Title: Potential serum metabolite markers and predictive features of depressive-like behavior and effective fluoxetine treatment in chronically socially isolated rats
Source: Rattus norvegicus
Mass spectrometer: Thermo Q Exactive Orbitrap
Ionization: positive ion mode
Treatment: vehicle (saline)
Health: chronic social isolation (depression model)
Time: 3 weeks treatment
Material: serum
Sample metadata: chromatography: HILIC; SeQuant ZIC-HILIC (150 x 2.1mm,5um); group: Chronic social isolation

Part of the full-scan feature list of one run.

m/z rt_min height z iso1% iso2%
382.3306 30.69 1.7e4 - - -
83.0401 30.93 4.4e4 - - -
74.0963 30.99 2.7e5 - - -
72.0807 30.99 1.2e5 - - -
83.0530 30.99 5.4e4 - - -
144.9819 31.05 9.8e5 - - -
64.0160 31.05 2.2e5 - - -
124.0886 31.05 2.5e4 - - -
100.0720 31.05 1.8e4 - - -
83.0683 31.16 5.8e4 - - -
104.1068 31.23 1.6e6 - - -
74.0963 31.23 3.0e5 - - -
118.0860 31.34 6.4e5 - - -
82.0480 31.34 2.4e5 - - -
100.0720 31.34 1.8e4 - - -
133.0631 31.34 1.7e4 - - -
74.0963 31.52 2.9e5 - - -
67.0417 31.52 1.3e5 - - -
72.0807 31.58 1.2e5 - - -
105.0424 31.76 2.4e5 - - -
83.0517 31.76 5.7e4 - - -
83.0716 31.76 1.7e4 - - -
83.0680 31.82 4.4e4 - - -
83.0801 31.99 2.9e4 - - -
104.1068 32.29 1.1e6 - - -
83.0812 32.29 3.7e4 - - -
124.0886 32.29 2.2e4 - - -
130.0861 32.35 3.8e5 - - -
61.0399 32.41 6.1e5 - - -
60.0446 32.41 4.5e5 - - -
84.0572 32.41 4.3e5 - - -
82.0480 32.47 2.3e5 - - -
83.0682 32.47 5.1e4 - - -
132.1017 32.53 5.7e5 - - -
74.0963 32.53 2.9e5 - - -
64.0159 32.53 1.8e5 - - -
82.0480 32.77 2.6e5 - - -
108.0680 32.83 3.6e5 - - -
